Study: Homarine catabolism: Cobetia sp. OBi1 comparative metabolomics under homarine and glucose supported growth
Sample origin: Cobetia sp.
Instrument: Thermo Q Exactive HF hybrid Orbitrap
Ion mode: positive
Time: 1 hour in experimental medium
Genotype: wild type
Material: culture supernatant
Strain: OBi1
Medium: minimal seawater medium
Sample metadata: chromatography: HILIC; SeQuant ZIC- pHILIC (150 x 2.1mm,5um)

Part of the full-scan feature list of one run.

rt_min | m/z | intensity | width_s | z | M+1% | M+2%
3.77 | 86.061 | 1.8e5 | 18 | - | - | -
3.82 | 150.113 | 8.1e5 | 14 | 1 | 7 | -
3.88 | 61.041 | 3.0e5 | 72 | - | - | -
3.88 | 122.082 | 2.5e5 | 4 | - | - | -
3.89 | 71.061 | 3.2e5 | 37 | - | - | -
3.89 | 172.097 | 1.7e5 | 29 | - | - | -
3.94 | 230.248 | 2.2e5 | 17 | 1 | 17 | -
3.97 | 115.124 | 2.8e5 | 19 | - | - | -
3.99 | 97.077 | 1.8e5 | 17 | - | - | -
4.08 | 72.082 | 3.4e5 | 7 | - | - | -
4.08 | 339.265 | 2.4e5 | 165 | 1 | 23 | -
4.09 | 208.101 | 3.2e5 | 17 | - | - | -
4.14 | 139.051 | 2.9e5 | 53 | 1 | 8 | -
4.14 | 122.082 | 2.4e5 | 19 | - | - | -
4.14 | 155.068 | 1.7e5 | 18 | - | - | -
4.15 | 72.082 | 3.4e5 | 8 | - | - | -
4.20 | 383.115 | 1.9e5 | 13 | - | - | -
4.23 | 338.057 | 6.1e5 | 14 | 1 | 6 | -
4.24 | 88.076 | 1.2e7 | 14 | 1 | 4 | -
4.26 | 70.066 | 3.8e5 | 26 | - | - | -
4.26 | 139.050 | 2.9e5 | 28 | - | - | -
4.26 | 71.061 | 2.4e5 | 8 | - | - | -
4.42 | 383.154 | 4.1e5 | 38 | - | - | -
4.43 | 163.051 | 1.0e6 | 32 | 1 | 9 | -
4.45 | 114.092 | 2.7e5 | 12 | - | - | -
4.48 | 112.062 | 1.5e6 | 20 | 1 | 4 | -
4.48 | 86.061 | 2.4e5 | 31 | - | - | -
4.48 | 186.067 | 1.8e5 | 30 | - | - | -
4.49 | 122.082 | 2.6e5 | 16 | - | - | -
4.51 | 72.082 | 4.2e5 | 104 | 1 | 7 | -
4.54 | 189.066 | 3.8e5 | 69 | 1 | 14 | -
4.54 | 100.076 | 3.7e5 | 21 | - | - | -
4.55 | 115.123 | 3.1e5 | 138 | - | - | -
4.61 | 91.030 | 2.1e5 | 318 | - | - | -
4.63 | 100.076 | 3.4e5 | 30 | - | - | -
4.64 | 292.015 | 2.2e5 | 69 | - | - | -
4.67 | 273.090 | 1.7e5 | 26 | 1 | 14 | -
4.69 | 276.196 | 8.8e5 | 304 | 1 | 20 | -
4.69 | 120.102 | 2.4e5 | 14 | - | - | -
4.70 | 338.342 | 1.4e6 | 66 | 1 | 25 | 4
4.70 | 240.110 | 1.2e6 | 225 | - | - | -
4.70 | 239.139 | 5.6e5 | 93 | - | - | -
4.76 | 130.159 | 6.0e5 | 5 | - | - | -
4.76 | 136.062 | 1.7e5 | 22 | - | - | -
4.78 | 96.045 | 6.2e7 | 22 | 1 | 6 | -
4.81 | 71.061 | 4.2e5 | 16 | - | - | -
4.81 | 97.042 | 2.6e5 | 19 | - | - | -
4.93 | 212.096 | 4.3e6 | 102 | - | - | -
4.93 | 268.015 | 4.4e5 | 64 | - | - | -
4.94 | 250.988 | 5.3e6 | 68 | 1 | 2 | -
4.96 | 265.004 | 5.7e5 | 74 | - | - | -
4.96 | 84.064 | 1.7e5 | 492 | - | - | -
5.00 | 124.087 | 4.9e5 | 11 | - | - | -
5.02 | 71.061 | 3.8e5 | 13 | - | - | -
5.05 | 166.080 | 2.6e5 | 15 | - | - | -
5.07 | 181.102 | 2.7e5 | 13 | - | - | -
5.08 | 111.092 | 5.9e5 | 20 | - | - | -
5.10 | 154.050 | 2.9e5 | 46 | 1 | 11 | -
5.11 | 122.082 | 2.9e5 | 38 | - | - | -
5.13 | 239.106 | 1.4e7 | 238 | - | - | -
5.13 | 144.077 | 3.7e5 | 94 | - | - | -
5.14 | 284.164 | 1.6e6 | 74 | 1 | 10 | -
5.14 | 241.102 | 6.5e5 | 224 | - | - | -
5.16 | 61.040 | 2.7e5 | 14 | - | - | -
5.20 | 296.046 | 3.4e6 | 114 | - | - | -
5.20 | 269.035 | 3.8e5 | 302 | - | - | -
5.20 | 194.085 | 3.8e5 | 121 | - | - | -
5.22 | 132.066 | 1.8e5 | 23 | - | - | -
5.22 | 97.085 | 1.8e5 | 6 | - | - | -
5.25 | 202.098 | 1.9e5 | 331 | - | - | -
5.26 | 284.197 | 3.0e5 | 104 | - | - | -
5.26 | 339.265 | 2.5e5 | 113 | - | - | -
5.31 | 97.085 | 4.9e5 | 5 | - | - | -
5.31 | 128.131 | 2.1e5 | 17 | 1 | 12 | -
5.32 | 174.137 | 3.8e5 | 23 | - | - | -
5.32 | 100.076 | 3.8e5 | 51 | - | - | -
5.32 | 112.062 | 1.9e5 | 13 | - | - | -
5.32 | 324.078 | 1.9e5 | 97 | - | - | -
5.34 | 111.092 | 6.4e5 | 6 | - | - | -
5.34 | 130.159 | 6.1e5 | 40 | - | - | -
5.34 | 116.107 | 3.1e5 | 15 | - | - | -
5.34 | 106.087 | 1.7e5 | 95 | - | - | -
5.35 | 136.051 | 7.7e5 | 23 | 1 | 7 | -
5.35 | 196.109 | 2.8e5 | 24 | - | - | -
5.35 | 95.025 | 2.0e5 | 325 | - | - | -
5.38 | 122.082 | 3.0e5 | 39 | - | - | -
5.40 | 341.104 | 4.9e5 | 102 | - | - | -
5.41 | 354.099 | 2.1e5 | 120 | - | - | -
5.44 | 92.038 | 2.1e6 | 646 | - | - | -
5.44 | 342.170 | 2.6e5 | 56 | - | - | -
5.44 | 203.046 | 1.9e5 | 27 | - | - | -
5.46 | 116.107 | 2.7e5 | 16 | - | - | -
5.46 | 171.092 | 1.9e5 | 9 | - | - | -
5.46 | 144.084 | 1.7e5 | 12 | - | - | -
5.52 | 97.085 | 1.1e6 | 16 | - | - | -
5.52 | 130.159 | 6.1e5 | 9 | - | - | -
5.53 | 199.127 | 3.3e6 | 23 | - | - | -
5.53 | 200.134 | 9.2e5 | 25 | 1 | 14 | -
5.55 | 62.061 | 2.1e5 | 116 | - | - | -
5.58 | 141.074 | 1.0e8 | 27 | - | - | -
5.58 | 142.080 | 3.2e7 | 27 | 1 | 8 | -
5.58 | 140.068 | 4.0e5 | 19 | - | - | -
5.58 | 132.102 | 3.7e5 | 36 | - | - | -
5.58 | 274.274 | 1.9e5 | 269 | - | - | -
5.59 | 223.097 | 3.0e5 | 827 | - | - | -
5.59 | 139.059 | 2.6e5 | 29 | - | - | -
5.63 | 142.078 | 5.1e6 | 27 | 1 | 12 | -
5.63 | 98.091 | 4.3e5 | 26 | - | - | -
5.64 | 97.085 | 1.1e6 | 10 | 1 | 9 | -
5.67 | 94.066 | 5.3e6 | 16 | 1 | 7 | -
5.67 | 138.055 | 3.9e6 | 29 | - | - | -
5.67 | 139.123 | 3.6e5 | 151 | - | - | -
5.67 | 109.077 | 2.3e5 | 68 | - | - | -
5.69 | 124.087 | 6.3e5 | 116 | - | - | -
5.69 | 477.206 | 3.2e5 | 42 | - | - | -
5.70 | 106.087 | 1.8e5 | 41 | - | - | -
5.76 | 113.108 | 7.6e5 | 112 | - | - | -
5.84 | 61.041 | 9.4e5 | 20 | - | - | -
5.87 | 96.045 | 4.8e5 | 70 | - | - | -
5.87 | 114.092 | 2.8e5 | 90 | - | - | -
5.92 | 88.076 | 9.4e5 | 101 | - | - | -
6.03 | 136.051 | 3.9e5 | 22 | - | - | -
6.05 | 97.077 | 2.3e5 | 221 | - | - | -
6.06 | 100.076 | 3.3e5 | 24 | - | - | -
6.11 | 114.092 | 2.4e5 | 21 | - | - | -
6.20 | 62.061 | 2.1e5 | 6 | - | - | -
6.23 | 70.066 | 2.2e5 | 15 | - | - | -
6.36 | 90.092 | 5.3e5 | 21 | 1 | 6 | -
6.45 | 139.051 | 6.3e5 | 42 | 1 | 8 | -
6.47 | 70.066 | 2.0e5 | 8 | - | - | -
6.59 | 106.087 | 1.7e5 | 27 | - | - | -
6.64 | 115.124 | 2.3e5 | 9 | - | - | -
6.66 | 144.066 | 2.7e5 | 44 | - | - | -
6.66 | 70.066 | 2.2e5 | 14 | - | - | -
6.75 | 115.124 | 2.3e5 | 100 | - | - | -
6.75 | 162.113 | 1.8e5 | 24 | - | - | -
6.84 | 70.066 | 2.5e5 | 6 | - | - | -
6.86 | 72.082 | 3.9e5 | 60 | - | - | -
6.86 | 112.062 | 2.1e5 | 10 | - | - | -
6.88 | 118.123 | 1.4e6 | 21 | 1 | 7 | -
6.91 | 70.066 | 2.4e5 | 4 | - | - | -
6.94 | 127.073 | 8.7e6 | 19 | 1 | 3 | -
6.94 | 86.061 | 2.0e5 | 32 | - | - | -
6.94 | 128.070 | 2.0e5 | 19 | - | - | -
6.94 | 102.092 | 1.7e5 | 151 | - | - | -
6.95 | 122.082 | 4.7e5 | 70 | - | - | -
6.95 | 100.113 | 2.1e5 | 24 | - | - | -
7.00 | 118.052 | 1.8e5 | 8 | - | - | -
7.05 | 117.049 | 8.7e6 | 18 | - | - | -
7.05 | 189.066 | 4.1e5 | 25 | 1 | 12 | -
7.05 | 234.078 | 3.6e5 | 47 | - | - | -
7.05 | 233.090 | 3.5e5 | 15 | - | - | -
7.05 | 116.052 | 2.2e5 | 17 | - | - | -
7.05 | 95.069 | 2.1e5 | 30 | - | - | -
7.06 | 111.092 | 5.7e5 | 62 | - | - | -
7.09 | 148.097 | 1.8e5 | 19 | - | - | -
7.11 | 62.061 | 4.5e5 | 45 | - | - | -
7.14 | 72.082 | 3.6e5 | 30 | - | - | -
7.17 | 391.285 | 1.6e5 | 180 | - | - | -
7.18 | 302.115 | 2.8e5 | 24 | - | - | -
7.20 | 261.088 | 2.5e6 | 71 | 1 | 10 | 6
7.20 | 277.062 | 1.1e6 | 24 | 1 | 9 | 9
7.20 | 355.148 | 2.4e5 | 8 | - | - | -
7.21 | 297.160 | 1.7e6 | 18 | 1 | 11 | -
7.21 | 499.188 | 1.2e6 | 15 | 1 | 20 | 8
7.21 | 737.287 | 4.0e5 | 10 | 1 | 29 | 16
7.21 | 515.162 | 2.3e5 | 14 | 1 | 27 | 25
7.26 | 477.206 | 3.4e6 | 14 | 1 | 18 | 9
7.26 | 180.009 | 1.1e6 | 18 | - | - | -
7.26 | 450.195 | 3.2e5 | 22 | - | - | -
7.26 | 128.071 | 2.3e5 | 14 | - | - | -
7.27 | 239.106 | 4.0e7 | 20 | 1 | 8 | 4
7.27 | 130.159 | 1.6e6 | 35 | - | - | -
7.27 | 300.159 | 3.4e5 | 20 | - | - | -
7.27 | 360.181 | 3.1e5 | 21 | - | - | -
7.29 | 181.012 | 6.4e7 | 18 | 1 | 3 | -
7.29 | 140.035 | 1.1e6 | 15 | 1 | 9 | -
7.29 | 342.170 | 8.6e5 | 22 | 1 | 17 | 5
7.29 | 139.123 | 3.1e5 | 37 | - | - | -
7.29 | 146.081 | 2.3e5 | 14 | - | - | -
7.30 | 284.164 | 2.2e6 | 20 | 1 | 11 | -
7.30 | 61.041 | 4.1e5 | 39 | - | - | -
7.30 | 87.094 | 3.9e5 | 13 | - | - | -
7.30 | 164.092 | 3.4e5 | 15 | - | - | -
7.30 | 371.198 | 2.8e5 | 10 | - | - | -
7.32 | 133.099 | 1.1e6 | 13 | 1 | 7 | -
7.32 | 113.108 | 6.4e5 | 13 | - | - | -
7.32 | 106.087 | 2.2e5 | 65 | - | - | -
7.33 | 100.076 | 3.8e5 | 32 | - | - | -
7.36 | 135.056 | 2.6e5 | 15 | - | - | -
7.36 | 114.092 | 2.4e5 | 199 | - | - | -
7.38 | 124.087 | 5.1e5 | 35 | - | - | -
7.38 | 182.154 | 2.5e5 | 17 | - | - | -
7.38 | 154.050 | 2.4e5 | 14 | - | - | -
7.41 | 123.103 | 1.8e5 | 16 | - | - | -
7.42 | 118.087 | 1.1e6 | 15 | 1 | 6 | -
7.42 | 123.097 | 5.2e5 | 16 | - | - | -
7.44 | 124.100 | 2.0e7 | 17 | - | - | -
7.45 | 100.076 | 2.9e5 | 79 | - | - | -
7.47 | 113.108 | 6.0e5 | 125 | - | - | -
